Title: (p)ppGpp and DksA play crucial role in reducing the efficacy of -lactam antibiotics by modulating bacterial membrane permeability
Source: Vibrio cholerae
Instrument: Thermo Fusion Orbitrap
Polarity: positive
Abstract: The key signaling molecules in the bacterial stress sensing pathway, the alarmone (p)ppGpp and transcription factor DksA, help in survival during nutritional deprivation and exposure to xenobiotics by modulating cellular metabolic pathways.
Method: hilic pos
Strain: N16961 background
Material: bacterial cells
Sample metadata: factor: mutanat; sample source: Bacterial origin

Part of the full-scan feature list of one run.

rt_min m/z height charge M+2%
6.17 290.2690 6.6e3 - -
6.20 285.1194 6.0e4 - -
6.20 730.2433 5.9e4 1 -
6.20 288.2030 5.7e4 - -
6.20 455.0120 4.5e4 - -
6.20 591.0490 2.9e4 - -
6.20 349.0675 2.8e4 - -
6.20 129.0659 2.8e4 - -
6.20 331.0449 2.7e4 - -
6.20 306.1296 2.4e4 - -
6.20 658.0558 2.3e4 - -
6.20 457.0094 2.3e4 - -
6.20 315.0590 2.1e4 - -
6.20 340.0810 2.1e4 - -
6.20 266.0884 2.0e4 - -
6.20 695.1333 2.0e4 - -
6.20 621.8422 2.0e4 - -
6.20 439.0380 1.8e4 - -
6.20 362.9991 1.2e4 - -
6.20 257.0535 1.1e4 - -
6.20 208.1332 7.5e3 - -
6.20 342.1662 7.5e3 - -
6.20 257.0745 6.9e3 - -
6.23 219.0976 4.7e4 - -
6.23 423.9822 4.4e4 - -
6.23 370.0524 3.1e4 - -
6.23 716.2636 2.6e4 - -
6.23 227.1139 2.6e4 - -
6.23 174.0873 2.1e4 - -
6.23 558.0400 1.9e4 - -
6.23 246.1100 1.7e4 - -
6.23 345.0708 1.6e4 - -
6.23 325.2235 1.3e4 - -
6.23 521.8165 1.2e4 - -
6.23 286.1762 1.2e4 - -
6.23 122.9246 6.2e3 - -
6.26 302.0636 6.3e4 - -
6.26 248.9327 5.0e4 - -
6.26 292.1139 4.7e4 - -
6.26 112.8958 4.1e4 - -
6.26 204.0091 2.7e4 - -
6.26 176.8753 2.6e4 - -
6.26 232.9588 2.0e4 - -
6.26 408.0083 2.0e4 - -
6.26 283.0691 1.7e4 - -
6.26 173.1285 1.4e4 - -
6.26 87.0442 1.4e4 - -
6.26 363.0814 1.2e4 - -
6.26 230.1136 1.1e4 - -
6.26 262.9120 1.0e4 - -
6.26 164.0567 1.0e4 - -
6.26 256.1656 8.7e3 - -
6.26 250.9309 6.8e3 - -
6.26 324.0455 5.4e3 - -
6.26 252.1442 4.8e3 - -
6.29 284.0530 5.8e4 - -
6.29 98.9843 3.2e4 - -
6.29 203.1138 3.1e4 - -
6.29 340.0195 3.0e4 - -
6.29 170.1288 2.9e4 - -
6.29 422.0361 2.8e4 - -
6.29 244.1292 2.7e4 - -
6.29 288.1918 2.6e4 - -
6.29 664.1165 2.4e4 - -
6.29 450.0187 9.9e3 - -
6.29 360.9780 8.5e3 - -
6.29 109.0285 7.1e3 - -
6.32 104.0707 6.0e4 - -
6.32 336.9488 5.3e4 - -
6.32 465.9927 4.3e4 1 -
6.32 362.0150 4.0e4 - -
6.32 112.0506 2.7e4 - -
6.32 508.0031 2.6e4 - -
6.32 320.9749 2.5e4 - -
6.32 412.0419 2.0e4 - -
6.32 273.0370 1.8e4 - -
6.32 472.8816 1.7e4 - -
6.32 399.9711 1.2e4 - -
6.32 216.9065 1.0e4 - -
6.32 175.1329 9.7e3 - -
6.32 521.9591 8.8e3 - -
6.32 116.0108 8.8e3 - -
6.32 442.9655 8.6e3 - -
6.32 439.9772 8.1e3 - -
6.32 128.1071 7.9e3 - -
6.32 129.1023 6.7e3 - -
6.32 487.2188 6.4e3 - -
6.32 415.2117 6.1e3 - -
6.32 574.9118 4.5e3 - -
6.35 444.2818 3.5e4 - -
6.35 226.1550 3.4e4 - -
6.35 283.0190 3.0e4 - -
6.35 176.8941 2.7e4 - -
6.35 106.0500 2.5e4 - -
6.35 556.3218 2.1e4 2 -
6.35 289.2738 1.8e4 - -
6.35 556.1379 1.7e4 - -
6.35 404.0257 1.5e4 - -
6.35 386.0472 1.4e4 - -
6.35 537.9541 1.4e4 - -
